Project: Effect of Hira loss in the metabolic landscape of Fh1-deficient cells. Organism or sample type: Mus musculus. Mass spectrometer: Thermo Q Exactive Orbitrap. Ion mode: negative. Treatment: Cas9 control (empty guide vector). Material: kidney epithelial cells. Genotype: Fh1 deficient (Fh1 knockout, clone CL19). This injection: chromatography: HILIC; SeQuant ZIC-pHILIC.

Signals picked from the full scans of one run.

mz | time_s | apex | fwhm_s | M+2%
101.061 | 33 | 2.3e6 | 17 | -
101.061 | 47 | 2.2e6 | 13 | -
93.035 | 52 | 1.1e6 | 14 | -
93.035 | 58 | 1.0e6 | 7 | -
172.958 | 61 | 1.7e6 | 57 | -
101.061 | 62 | 2.2e6 | 8 | -
93.035 | 62 | 1.0e6 | 5 | -
101.061 | 71 | 2.2e6 | 31 | -
170.997 | 71 | 1.6e6 | 59 | -
93.035 | 71 | 1.1e6 | 8 | -
819.520 | 74 | 1.6e6 | 7 | -
865.505 | 74 | 1.2e6 | 8 | -
473.284 | 75 | 7.5e6 | 7 | 5
885.552 | 75 | 4.2e6 | 8 | -
747.520 | 75 | 2.1e6 | 10 | -
883.536 | 75 | 1.8e6 | 8 | -
760.516 | 75 | 1.7e6 | 9 | 31
857.520 | 75 | 1.2e6 | 8 | -
788.549 | 75 | 1.2e6 | 9 | -
810.531 | 75 | 1.1e6 | 8 | -
465.306 | 75 | 1.0e6 | 8 | -
748.529 | 77 | 1.8e6 | 14 | -
746.515 | 77 | 1.7e6 | 14 | -
655.424 | 77 | 1.6e6 | 7 | 12
722.515 | 79 | 2.1e6 | 15 | 25
766.541 | 79 | 1.5e6 | 16 | -
311.169 | 79 | 1.4e6 | 8 | -
764.524 | 79 | 1.2e6 | 14 | -
325.185 | 79 | 1.2e6 | 9 | -
298.944 | 80 | 1.0e7 | 6 | 4
265.149 | 80 | 3.6e6 | 8 | 5
283.265 | 80 | 3.4e6 | 10 | -
281.249 | 80 | 2.4e6 | 13 | -
255.234 | 81 | 4.3e6 | 10 | -
790.525 | 81 | 1.5e6 | 16 | -
253.218 | 81 | 1.1e6 | 14 | -
388.157 | 82 | 4.4e6 | 13 | 4
792.542 | 82 | 4.0e6 | 17 | 18
820.573 | 82 | 3.4e6 | 21 | 13
818.557 | 82 | 3.1e6 | 16 | -
277.181 | 82 | 2.0e6 | 7 | -
251.097 | 82 | 1.6e6 | 6 | -
293.177 | 83 | 3.9e6 | 8 | -
846.589 | 84 | 1.7e6 | 20 | -
395.245 | 86 | 1.7e7 | 10 | 3
157.124 | 88 | 2.4e6 | 39 | -
763.563 | 88 | 1.1e6 | 15 | 11
339.182 | 90 | 1.7e6 | 7 | -
238.109 | 93 | 2.5e6 | 12 | -
166.055 | 94 | 1.2e7 | 23 | -
237.125 | 94 | 6.0e6 | 6 | -
190.055 | 95 | 4.6e6 | 3 | -
220.065 | 95 | 3.8e6 | 3 | -
236.093 | 95 | 2.5e6 | 5 | -
188.093 | 95 | 1.6e6 | 5 | -
199.061 | 95 | 1.4e6 | 6 | -
296.115 | 95 | 1.2e6 | 5 | -
182.076 | 96 | 1.3e7 | 8 | -
367.173 | 96 | 3.2e6 | 5 | -
157.051 | 96 | 1.2e6 | 23 | -
311.115 | 96 | 1.2e6 | 6 | -
184.080 | 96 | 1.1e6 | 7 | -
183.083 | 97 | 3.3e8 | 7 | 1
166.055 | 97 | 1.4e7 | 27 | -
140.072 | 97 | 4.8e6 | 14 | -
310.130 | 97 | 1.6e6 | 7 | -
215.057 | 97 | 1.4e6 | 21 | -
178.051 | 97 | 1.4e6 | 7 | -
282.099 | 97 | 1.1e6 | 8 | -
184.062 | 98 | 1.8e6 | 21 | -
173.046 | 98 | 1.5e6 | 20 | -
147.030 | 98 | 1.4e6 | 7 | -
101.061 | 99 | 2.1e6 | 9 | -
402.194 | 99 | 1.9e6 | 8 | -
218.104 | 101 | 2.7e7 | 9 | 1
437.215 | 102 | 1.2e6 | 6 | -
93.035 | 102 | 1.2e6 | 37 | -
169.099 | 105 | 3.1e6 | 14 | -
94.981 | 108 | 2.9e6 | 39 | -
170.997 | 109 | 1.9e6 | 13 | -
139.007 | 109 | 1.7e6 | 30 | -
190.072 | 110 | 2.5e6 | 9 | -
75.009 | 118 | 3.9e7 | 7 | -
157.124 | 118 | 2.0e6 | 8 | -
172.958 | 119 | 1.3e6 | 22 | -
143.108 | 120 | 1.9e6 | 10 | -
75.009 | 121 | 6.4e7 | 9 | -
101.061 | 121 | 2.3e6 | 8 | -
93.035 | 121 | 1.2e6 | 14 | -
91.022 | 124 | 2.1e6 | 405 | -
101.061 | 125 | 2.4e6 | 5 | -
157.124 | 126 | 2.1e6 | 12 | -
75.009 | 128 | 6.4e7 | 10 | -
101.061 | 131 | 2.4e6 | 5 | -
76.012 | 132 | 1.5e6 | 14 | -
75.009 | 135 | 6.2e7 | 14 | -
101.061 | 135 | 2.4e6 | 7 | -
143.108 | 139 | 2.0e6 | 9 | -
76.012 | 139 | 1.2e6 | 9 | -
161.046 | 140 | 1.7e6 | 5 | -
